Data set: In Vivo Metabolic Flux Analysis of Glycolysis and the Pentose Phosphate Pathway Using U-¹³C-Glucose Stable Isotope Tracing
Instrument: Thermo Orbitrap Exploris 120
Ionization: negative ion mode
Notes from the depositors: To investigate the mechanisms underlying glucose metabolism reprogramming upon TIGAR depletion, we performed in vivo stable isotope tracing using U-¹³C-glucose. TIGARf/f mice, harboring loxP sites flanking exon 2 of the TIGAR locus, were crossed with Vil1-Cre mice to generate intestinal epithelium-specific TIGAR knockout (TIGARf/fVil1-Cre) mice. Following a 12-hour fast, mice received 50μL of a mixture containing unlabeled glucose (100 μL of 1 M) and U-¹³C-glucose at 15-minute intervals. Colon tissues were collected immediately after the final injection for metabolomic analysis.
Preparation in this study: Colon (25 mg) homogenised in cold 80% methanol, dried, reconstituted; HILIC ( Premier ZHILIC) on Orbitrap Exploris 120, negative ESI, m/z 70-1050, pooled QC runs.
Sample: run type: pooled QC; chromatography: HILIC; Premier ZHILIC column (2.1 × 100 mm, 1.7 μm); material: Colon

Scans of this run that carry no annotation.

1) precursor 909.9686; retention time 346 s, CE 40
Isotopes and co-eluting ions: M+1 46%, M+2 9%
(78.9590,5) | (107.9176,3) | (201.0716,53) | (202.0788,100) | (203.0871,89) | (233.8539,5) | (294.8107,5) | (295.8092,17) | (313.8197,23) | (332.8896,4) | (409.8416,11) | (427.8507,3) | (514.1548,3) | (544.8997,17) | (562.9062,34) | (580.9093,5)

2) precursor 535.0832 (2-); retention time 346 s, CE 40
(78.9591,100) | (96.9698,33) | (111.0204,7) | (128.0362,3) | (134.0481,3) | (138.9803,4) | (150.9808,4) | (158.9255,22) | (174.9807,2) | (192.9909,2) | (201.0714,24) | (202.0788,54) | (203.0873,46) | (211.0020,9) | (272.9574,9) | (290.9681,5) | (323.0291,56) | (384.9856,6)

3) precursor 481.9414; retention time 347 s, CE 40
(78.9591,22) | (134.0482,3) | (158.9249,15) | (201.0496,5) | (201.0717,47) | (202.0788,100) | (203.0870,92) | (217.8594,6) | (233.8545,25) | (241.0123,8) | (251.8658,7) | (332.8881,5) | (349.7993,3) | (350.8991,9) | (368.9095,4) | (459.4493,3)

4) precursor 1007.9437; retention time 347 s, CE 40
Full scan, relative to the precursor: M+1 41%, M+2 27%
(67.9628,3) | (201.0717,52) | (202.0788,100) | (203.0870,100) | (265.2906,3) | (436.0378,4)

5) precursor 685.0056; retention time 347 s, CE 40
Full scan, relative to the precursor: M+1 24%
(78.9590,26) | (96.9698,10) | (116.9123,3) | (198.9179,4) | (201.0712,52) | (202.0539,3) | (202.0788,100) | (202.1033,4) | (203.0870,83) | (240.9295,4) | (241.0117,4) | (246.0690,3) | (312.9523,5) | (323.0284,6) | (390.3759,3) | (410.4475,3) | (587.0286,35)

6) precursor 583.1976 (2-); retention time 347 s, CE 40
(58.0302,5) | (72.9329,3) | (87.0087,25) | (98.0612,7) | (100.0406,4) | (126.0570,5) | (156.2042,3) | (201.0710,60) | (202.0788,100) | (203.0872,90) | (252.7102,3) | (290.0898,6) | (350.1096,5) | (493.1705,5) | (673.2314,9) | (674.2336,3)

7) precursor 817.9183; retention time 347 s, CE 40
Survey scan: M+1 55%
(201.0718,51) | (202.0788,100) | (203.0870,91) | (233.8548,4) | (459.9111,6) | (470.5340,3) | (621.9664,14)

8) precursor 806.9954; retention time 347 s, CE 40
(70.9879,4) | (78.9591,11) | (158.9257,10) | (160.8295,4) | (201.0715,48) | (202.0788,100) | (203.0870,100) | (402.9948,14) | (580.1630,4)

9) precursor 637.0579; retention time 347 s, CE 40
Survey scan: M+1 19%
(78.9591,24) | (134.0474,9) | (135.8524,3) | (158.9258,10) | (173.0248,3) | (192.9615,3) | (201.0716,47) | (202.0788,100) | (203.0871,97) | (215.2210,3) | (257.0079,3) | (359.1004,3) | (408.4978,4) | (426.0221,19)

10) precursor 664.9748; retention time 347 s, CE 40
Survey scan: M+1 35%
(78.9590,14) | (158.9262,5) | (178.8845,4) | (180.8995,3) | (196.8944,13) | (201.0713,48) | (202.0788,100) | (203.0868,82) | (242.8573,7) | (402.9977,9) | (407.5014,3)

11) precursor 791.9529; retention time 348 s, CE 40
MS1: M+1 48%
(201.0717,46) | (202.0788,100) | (203.0867,100) | (313.8213,6) | (482.9442,4) | (562.9058,9)

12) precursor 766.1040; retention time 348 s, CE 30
(78.9591,3) | (123.0992,3) | (201.0711,32) | (202.0788,100) | (203.0869,88) | (221.9709,3) | (277.8812,3) | (535.5390,3)
